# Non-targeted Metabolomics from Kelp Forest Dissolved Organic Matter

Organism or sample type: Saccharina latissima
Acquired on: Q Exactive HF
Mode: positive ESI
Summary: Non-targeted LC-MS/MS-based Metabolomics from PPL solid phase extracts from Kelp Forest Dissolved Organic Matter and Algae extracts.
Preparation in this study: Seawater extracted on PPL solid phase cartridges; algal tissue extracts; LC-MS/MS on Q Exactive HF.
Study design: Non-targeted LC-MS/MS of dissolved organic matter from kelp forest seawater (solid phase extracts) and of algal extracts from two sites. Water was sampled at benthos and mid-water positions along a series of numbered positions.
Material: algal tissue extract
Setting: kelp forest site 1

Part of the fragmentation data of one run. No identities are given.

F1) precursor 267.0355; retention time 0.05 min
[73.047,999]; [91.058,879]; [229.002,348]; [252.983,288]; [267.035,214]; [265.020,202]; [227.022,91]; [211.028,71]; [251.003,57]; [225.043,54]; [247.013,51]; [248.988,48]; [240.947,43]; [114.073,40]; [75.027,33]; [61.011,32]; [250.969,31]; [210.991,23]

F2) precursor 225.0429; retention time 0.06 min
[225.043,999]; [91.058,37]; [207.033,32]; [211.008,26]; [209.031,22]; [93.055,22]; [209.011,17]; [73.047,14]; [75.044,12]

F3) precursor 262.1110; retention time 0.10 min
[239.095,999]; [91.058,487]; [73.047,440]; [221.084,95]; [116.053,53]; [92.049,39]

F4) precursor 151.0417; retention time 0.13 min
[151.042,999]; [95.086,576]; [100.936,500]; [93.055,471]; [109.102,357]; [123.080,320]; [81.071,317]; [109.065,307]; [91.058,271]; [79.055,244]; [105.070,241]; [75.027,230]; [67.054,229]; [95.050,217]; [73.047,210]; [110.894,166]; [79.996,166]; [76.011,153]

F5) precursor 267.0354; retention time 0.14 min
[73.047,999]; [91.058,852]; [229.002,380]; [252.983,265]; [265.020,234]; [267.035,217]; [227.023,106]; [251.005,75]; [225.042,65]; [211.027,61]; [247.012,58]; [248.989,51]; [250.971,39]; [240.947,37]; [114.073,35]; [75.027,28]; [61.011,26]; [209.012,20]

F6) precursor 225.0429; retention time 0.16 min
[225.043,999]; [91.058,29]; [209.010,23]; [211.010,23]; [93.055,19]; [209.030,18]; [73.048,17]; [207.034,16]; [75.044,13]; [99.044,12]; [152.035,12]

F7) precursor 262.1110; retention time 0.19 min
[239.095,999]; [91.058,602]; [73.047,511]; [221.085,121]; [63.059,50]; [74.023,43]; [127.829,41]

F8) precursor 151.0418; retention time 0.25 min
[151.042,999]; [95.086,723]; [100.936,595]; [81.070,458]; [109.065,441]; [67.055,431]; [73.047,379]; [93.055,266]; [105.070,263]; [95.034,257]; [123.080,243]; [123.117,237]; [109.102,233]; [143.854,212]; [77.045,202]

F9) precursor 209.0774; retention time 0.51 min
[186.061,999]; [158.066,536]; [176.077,289]; [204.072,194]; [140.056,73]; [162.994,72]; [168.050,64]; [209.078,57]

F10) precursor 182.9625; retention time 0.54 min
[162.994,999]; [134.999,541]; [153.009,320]; [116.989,195]; [144.983,133]; [172.978,103]; [98.978,78]; [126.973,44]; [86.993,29]; [178.075,25]; [105.003,25]; [160.064,23]; [160.081,22]

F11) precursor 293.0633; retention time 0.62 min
[293.063,999]; [114.893,259]; [202.059,145]; [112.896,109]; [116.892,49]; [196.877,47]; [224.272,44]; [149.024,42]; [180.023,38]; [96.922,37]; [51.044,32]; [138.870,30]

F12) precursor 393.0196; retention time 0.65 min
[97.029,999]; [393.020,175]; [237.010,163]; [195.000,69]; [69.034,43]; [112.896,32]; [104.968,32]; [164.990,22]

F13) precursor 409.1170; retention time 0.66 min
[409.117,999]; [245.049,450]; [112.896,154]; [179.017,124]; [301.075,122]; [114.894,104]; [122.991,72]; [287.059,69]; [141.001,63]; [219.918,59]; [198.975,50]; [185.028,42]; [208.993,41]; [165.001,40]; [227.039,31]; [211.011,28]; [243.025,28]

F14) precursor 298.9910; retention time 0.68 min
[263.014,999]; [281.025,376]; [205.069,154]; [241.032,125]; [180.904,114]; [224.128,76]; [223.065,70]; [112.896,60]; [165.056,49]; [172.984,49]; [259.044,44]; [60.082,42]; [158.967,36]; [221.099,28]

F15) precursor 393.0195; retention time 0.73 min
[97.029,999]; [393.019,167]; [237.010,153]; [195.000,59]; [69.034,40]; [219.158,27]; [104.968,26]

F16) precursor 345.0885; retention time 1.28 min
[143.988,999]; [215.025,973]; [197.999,156]; [185.999,125]; [327.078,121]; [72.045,114]; [219.981,51]; [113.060,50]; [225.009,49]; [309.857,47]; [142.087,40]; [219.959,38]; [85.065,32]; [95.997,31]; [303.328,30]; [131.070,29]; [74.097,27]; [97.055,24]

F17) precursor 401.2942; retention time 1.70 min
[74.097,999]; [183.162,131]; [355.013,56]; [162.106,49]

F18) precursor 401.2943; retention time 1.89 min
[74.097,999]; [183.163,104]; [100.043,63]; [63.961,60]; [131.093,56]

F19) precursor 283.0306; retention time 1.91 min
[268.978,999]; [89.060,442]; [266.999,149]; [89.909,75]

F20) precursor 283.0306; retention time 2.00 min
[268.978,999]; [89.060,275]; [266.999,138]; [133.086,65]

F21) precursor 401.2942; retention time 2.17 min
[74.097,999]; [183.163,87]; [224.778,78]; [215.947,66]

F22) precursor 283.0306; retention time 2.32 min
[268.979,999]; [89.060,547]; [267.001,165]; [277.798,145]; [224.274,136]; [180.219,124]

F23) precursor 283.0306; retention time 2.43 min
[268.978,999]; [89.060,435]; [267.000,114]; [94.921,82]; [222.884,82]; [125.977,81]

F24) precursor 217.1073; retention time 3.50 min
[155.070,999]; [111.044,693]; [217.106,504]; [173.081,498]; [83.050,250]; [101.060,143]; [194.942,125]; [193.948,118]; [89.060,112]; [129.055,112]; [98.060,110]; [55.055,95]; [173.014,78]; [157.991,74]; [115.980,50]; [199.097,44]; [127.075,43]

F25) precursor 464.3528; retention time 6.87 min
[464.353,999]; [188.144,260]; [218.026,181]; [272.201,80]; [93.069,64]; [145.101,58]; [345.247,40]

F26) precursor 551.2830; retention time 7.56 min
[551.283,999]; [303.329,105]; [72.081,66]; [60.033,57]; [104.975,55]; [169.816,52]; [58.025,49]

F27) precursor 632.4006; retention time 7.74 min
[74.097,999]; [57.071,118]; [217.137,112]; [303.328,52]; [383.364,24]; [599.136,23]

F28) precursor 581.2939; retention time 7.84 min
[581.292,999]; [497.198,128]; [303.329,111]; [419.234,78]; [155.010,68]; [309.753,59]; [425.983,57]

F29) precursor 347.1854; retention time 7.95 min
[315.159,999]; [187.075,796]; [219.102,740]; [347.184,659]; [186.104,185]; [269.154,162]; [221.115,143]; [213.090,79]; [66.986,55]

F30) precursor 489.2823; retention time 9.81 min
[489.276,999]; [217.789,239]; [363.188,125]; [454.980,52]; [277.024,48]; [241.006,43]; [115.932,41]

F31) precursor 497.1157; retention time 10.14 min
[189.089,999]; [204.112,953]; [136.050,734]; [135.042,693]; [173.094,607]; [339.193,362]; [355.187,218]; [217.119,179]; [145.062,137]; [369.202,137]; [148.050,134]; [175.073,120]; [243.136,112]; [229.120,91]; [203.103,87]; [150.065,77]; [121.026,73]; [149.057,71]

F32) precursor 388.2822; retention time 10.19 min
[388.283,999]; [74.097,167]; [219.021,119]; [210.198,49]

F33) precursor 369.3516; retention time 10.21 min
[147.117,999]; [109.101,864]; [95.086,849]; [369.350,748]; [81.071,727]; [161.132,703]; [135.117,629]; [69.070,414]; [83.086,381]; [149.132,347]; [107.086,332]; [175.149,319]; [67.055,312]; [123.117,299]; [121.101,294]; [133.101,292]; [93.070,275]; [57.071,272]

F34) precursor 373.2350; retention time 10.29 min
[373.234,999]; [216.884,405]; [303.318,139]; [140.879,60]

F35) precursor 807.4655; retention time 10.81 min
[184.073,999]; [807.464,280]; [86.097,181]; [185.077,115]; [125.000,107]; [531.258,101]; [517.279,85]; [60.081,45]; [313.177,39]; [303.317,25]; [87.100,24]; [69.070,23]

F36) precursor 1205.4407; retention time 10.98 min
[603.224,999]; [527.207,587]; [498.205,463]; [499.210,364]; [303.337,157]; [483.187,71]; [543.197,69]; [497.192,66]; [786.201,63]; [160.854,63]; [484.188,62]; [94.016,55]

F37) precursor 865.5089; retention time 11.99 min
[865.505,999]; [583.251,504]; [609.266,326]; [329.028,310]; [270.987,173]; [74.097,79]; [327.225,64]; [301.210,57]; [288.995,52]; [198.966,46]; [446.468,38]; [228.976,35]; [303.333,31]; [87.001,29]; [113.134,29]; [143.949,27]

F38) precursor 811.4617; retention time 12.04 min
[811.461,999]; [583.253,510]; [555.219,299]; [329.026,264]; [270.987,157]; [303.316,96]; [198.966,67]; [184.073,64]; [430.311,58]; [428.126,56]; [62.023,56]; [158.869,48]; [161.122,46]

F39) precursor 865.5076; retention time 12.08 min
[865.507,999]; [583.252,470]; [609.268,343]; [329.028,285]; [270.986,190]; [288.996,72]; [301.212,47]; [327.227,45]; [198.965,38]; [74.097,34]; [228.976,32]; [286.980,31]; [313.783,18]; [62.005,18]; [182.969,17]; [138.873,17]; [375.682,17]; [98.883,17]

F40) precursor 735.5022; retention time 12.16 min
[735.502,999]; [507.292,180]; [303.334,163]; [74.097,128]; [469.278,111]; [85.029,73]; [392.320,63]; [57.034,60]; [240.153,58]; [325.768,57]; [447.096,54]

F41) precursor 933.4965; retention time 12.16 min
[865.507,999]; [583.253,412]; [609.267,258]; [329.027,185]; [270.986,132]; [826.553,58]; [74.097,47]; [286.983,40]; [314.270,36]

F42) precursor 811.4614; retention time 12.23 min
[811.461,999]; [583.252,512]; [555.222,394]; [329.028,255]; [270.986,175]; [273.181,72]; [288.997,51]; [301.212,44]; [198.965,41]; [286.982,31]; [74.097,26]; [228.976,24]; [57.071,18]; [71.086,18]; [184.074,18]; [715.203,17]; [168.954,17]; [224.924,15]

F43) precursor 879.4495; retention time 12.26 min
[811.462,999]; [583.252,414]; [555.223,321]; [329.028,220]; [270.986,97]; [74.097,95]; [879.458,64]; [458.128,60]; [524.725,52]

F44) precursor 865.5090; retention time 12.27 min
[865.508,999]; [583.252,511]; [609.268,339]; [329.027,311]; [270.986,198]; [288.996,57]; [327.226,53]; [303.321,36]; [639.489,34]; [301.212,31]; [228.976,30]; [198.964,29]; [286.981,28]; [62.982,19]; [182.970,18]; [168.955,17]; [74.097,16]; [125.936,14]

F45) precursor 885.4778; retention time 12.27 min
[885.474,999]; [583.252,722]; [329.028,345]; [629.235,299]; [270.987,242]; [347.196,86]; [583.155,60]; [301.210,54]; [198.965,52]; [303.348,52]; [303.314,51]; [288.996,47]; [621.315,46]; [174.009,46]; [699.453,42]; [657.343,41]; [74.097,38]; [286.983,36]

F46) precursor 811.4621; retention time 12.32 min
[811.462,999]; [583.252,435]; [555.222,390]; [329.028,250]; [270.986,191]; [273.182,52]; [288.997,47]; [198.965,35]; [301.213,33]; [74.097,29]; [286.981,24]; [184.074,24]; [303.325,16]; [81.907,15]; [183.048,14]; [228.976,14]

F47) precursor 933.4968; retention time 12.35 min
[865.508,999]; [583.254,359]; [609.273,256]; [329.028,220]; [270.988,135]; [865.324,52]; [303.307,49]; [345.021,47]; [303.341,45]; [288.995,42]; [74.097,40]; [76.096,35]; [646.291,32]; [583.173,31]; [91.084,30]; [91.863,26]; [80.068,26]

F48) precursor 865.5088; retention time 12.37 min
[865.508,999]; [583.252,503]; [329.028,326]; [609.268,294]; [270.986,204]; [288.996,58]; [327.227,53]; [198.965,41]; [303.330,37]; [301.211,36]; [639.488,29]; [583.359,20]; [228.975,19]; [345.023,18]; [182.970,18]; [286.981,18]; [74.097,16]; [125.936,16]

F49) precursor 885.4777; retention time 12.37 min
[885.474,999]; [583.252,656]; [329.028,290]; [629.236,253]; [270.986,220]; [303.322,71]; [347.198,56]; [198.965,53]; [607.243,52]; [288.997,41]; [301.213,34]; [84.105,26]; [62.982,26]; [286.981,26]; [154.821,25]; [583.171,16]

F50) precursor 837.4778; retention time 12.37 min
[837.476,999]; [583.252,502]; [581.237,322]; [329.028,243]; [270.986,213]; [303.344,130]; [611.461,102]; [74.097,91]; [303.310,73]; [142.136,61]; [787.763,61]; [200.986,60]; [276.288,54]

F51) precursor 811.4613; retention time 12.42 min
[811.461,999]; [583.253,508]; [555.222,332]; [329.028,258]; [270.986,186]; [217.226,82]; [273.181,82]; [288.996,47]; [301.213,39]; [303.326,36]; [286.983,36]; [198.964,32]; [184.074,29]; [182.969,27]; [217.201,25]; [86.097,21]; [290.725,21]; [777.282,20]

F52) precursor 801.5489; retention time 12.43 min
[801.547,999]; [74.097,789]; [57.071,113]; [75.100,56]; [89.059,41]; [465.771,24]; [467.300,24]; [224.919,23]; [468.834,21]

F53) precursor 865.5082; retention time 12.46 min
[865.507,999]; [583.253,520]; [609.271,332]; [329.028,306]; [216.761,290]; [270.985,207]; [303.345,54]; [594.500,53]; [74.097,52]; [303.310,49]; [637.474,42]; [806.513,41]; [609.183,36]

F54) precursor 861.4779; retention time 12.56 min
[861.476,999]; [583.252,564]; [635.467,367]; [605.239,314]; [329.027,307]; [270.987,172]; [375.252,94]; [323.196,64]; [288.996,63]; [74.097,48]; [154.122,46]; [301.210,44]; [303.317,44]; [99.051,43]

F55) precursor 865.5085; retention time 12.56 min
[865.508,999]; [583.253,622]; [609.268,413]; [329.028,305]; [270.985,225]; [327.225,60]; [301.211,51]; [288.998,43]; [198.965,40]; [303.339,32]; [286.982,30]; [228.976,26]; [210.965,25]; [639.485,24]; [583.360,20]; [507.332,19]; [182.970,17]; [125.936,15]

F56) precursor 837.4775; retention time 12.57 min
[837.475,999]; [583.252,558]; [581.236,331]; [329.028,326]; [270.986,205]; [303.334,177]; [74.097,86]; [301.215,79]; [81.017,67]; [286.192,58]; [72.017,55]; [198.965,55]; [172.935,53]

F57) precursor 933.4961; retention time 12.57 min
[865.507,999]; [583.252,386]; [609.267,196]; [329.029,134]; [270.985,108]; [74.097,92]; [327.228,31]; [288.996,27]; [301.211,24]; [245.208,23]; [370.179,22]

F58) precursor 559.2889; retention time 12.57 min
[559.289,999]; [217.787,134]; [142.939,110]; [439.340,97]; [303.339,39]; [479.330,34]; [349.749,31]; [333.365,26]; [187.854,26]; [226.237,25]; [125.973,24]; [69.883,24]

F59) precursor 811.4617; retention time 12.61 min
[811.460,999]; [583.252,551]; [555.221,407]; [329.028,287]; [270.986,207]; [303.336,52]; [273.181,50]; [198.965,49]; [301.213,38]; [286.981,36]; [74.097,30]; [288.997,28]; [329.068,27]; [228.975,24]; [345.023,22]; [184.074,19]; [523.294,17]; [206.099,17]

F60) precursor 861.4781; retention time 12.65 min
[861.476,999]; [583.252,604]; [605.237,380]; [329.027,342]; [635.464,281]; [270.984,206]; [375.250,72]; [288.997,70]; [74.097,58]; [323.195,54]; [301.212,46]; [583.156,45]; [283.073,36]; [219.949,34]; [391.915,33]

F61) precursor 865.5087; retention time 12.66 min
[865.508,999]; [583.252,553]; [609.268,318]; [329.028,267]; [270.986,206]; [327.226,61]; [288.997,42]; [301.212,41]; [198.965,38]; [303.323,34]; [228.976,27]; [639.491,23]; [286.981,22]; [345.022,18]; [168.955,17]; [62.982,17]; [210.966,14]; [182.969,14]

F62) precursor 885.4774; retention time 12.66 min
[885.477,999]; [583.253,638]; [329.027,303]; [629.235,279]; [270.986,232]; [347.198,68]; [288.997,63]; [303.347,46]; [303.309,45]; [301.214,43]; [286.982,40]; [198.966,38]; [228.977,29]; [607.248,27]; [192.804,24]; [122.050,23]; [74.097,22]; [675.950,21]

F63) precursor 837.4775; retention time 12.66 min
[837.476,999]; [583.251,640]; [581.236,379]; [329.027,317]; [270.984,235]; [74.097,233]; [303.335,140]; [288.994,64]; [120.091,57]; [184.075,56]; [299.196,54]; [303.299,53]; [460.895,48]; [474.541,47]

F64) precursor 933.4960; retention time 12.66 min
[865.510,999]; [583.252,331]; [609.265,225]; [74.097,125]; [329.028,123]; [270.985,107]; [865.325,36]; [148.925,27]; [853.569,26]; [288.997,26]; [327.227,25]; [555.137,22]; [345.025,22]

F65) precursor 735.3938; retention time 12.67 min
[735.394,999]; [615.449,181]; [217.780,157]; [184.073,48]; [303.320,34]; [74.097,33]; [244.202,29]; [60.045,29]

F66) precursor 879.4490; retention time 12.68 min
[811.462,999]; [583.251,585]; [555.225,296]; [329.027,175]; [270.985,157]; [811.313,70]; [618.330,59]; [500.375,53]; [74.097,52]; [168.953,52]; [273.186,52]; [143.016,51]; [238.776,50]; [344.416,48]; [77.983,47]

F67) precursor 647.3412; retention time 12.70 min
[647.341,999]; [527.391,243]; [74.097,63]; [303.321,55]; [619.586,54]; [71.925,53]; [142.940,52]; [515.480,49]; [375.714,46]; [533.128,46]; [241.992,45]

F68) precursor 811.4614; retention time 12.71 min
[811.461,999]; [583.252,439]; [555.221,278]; [329.028,219]; [270.986,152]; [301.212,45]; [273.181,44]; [288.997,41]; [303.317,34]; [198.965,29]; [286.981,21]; [184.074,20]; [182.970,18]; [228.975,17]; [168.954,17]; [90.057,13]; [149.021,13]; [623.167,13]

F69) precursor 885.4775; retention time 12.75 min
[885.475,999]; [583.253,777]; [329.028,349]; [629.238,263]; [270.986,238]; [303.321,91]; [347.196,81]; [288.997,62]; [198.965,56]; [286.980,42]; [301.213,40]; [607.241,35]; [323.042,33]; [74.097,32]; [255.921,29]; [180.137,25]; [247.844,24]

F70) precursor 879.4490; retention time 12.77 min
[811.462,999]; [583.252,379]; [555.221,250]; [270.986,189]; [329.030,172]; [217.781,170]; [301.210,49]; [74.097,46]; [303.336,41]; [288.997,40]; [479.918,35]; [215.079,34]; [328.001,31]; [304.871,30]

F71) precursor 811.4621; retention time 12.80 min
[811.461,999]; [583.252,551]; [555.222,410]; [329.028,343]; [270.986,222]; [273.180,70]; [288.996,62]; [301.213,47]; [198.965,42]; [303.321,31]; [228.977,31]; [184.073,29]; [182.970,24]; [286.984,23]; [74.097,20]; [125.936,19]; [62.982,19]; [168.955,16]

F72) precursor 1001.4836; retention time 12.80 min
[865.508,999]; [583.252,454]; [609.268,264]; [329.027,186]; [270.986,109]; [345.023,61]; [148.925,58]; [288.997,55]; [414.862,42]; [232.946,39]; [127.949,36]; [902.376,34]; [554.610,32]; [128.834,32]; [559.072,32]

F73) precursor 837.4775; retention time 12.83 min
[837.475,999]; [583.251,585]; [581.237,338]; [329.028,320]; [270.985,208]; [184.072,77]; [299.194,70]; [198.964,60]; [228.973,57]; [93.050,50]; [381.444,46]; [626.960,42]; [301.212,41]; [418.163,41]; [138.928,38]

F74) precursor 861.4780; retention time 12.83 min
[861.477,999]; [583.253,543]; [605.235,382]; [329.028,309]; [270.986,232]; [635.462,166]; [288.995,60]; [198.963,50]; [461.113,45]; [224.278,45]; [230.994,38]; [323.195,37]; [73.981,37]; [214.265,36]; [112.096,34]
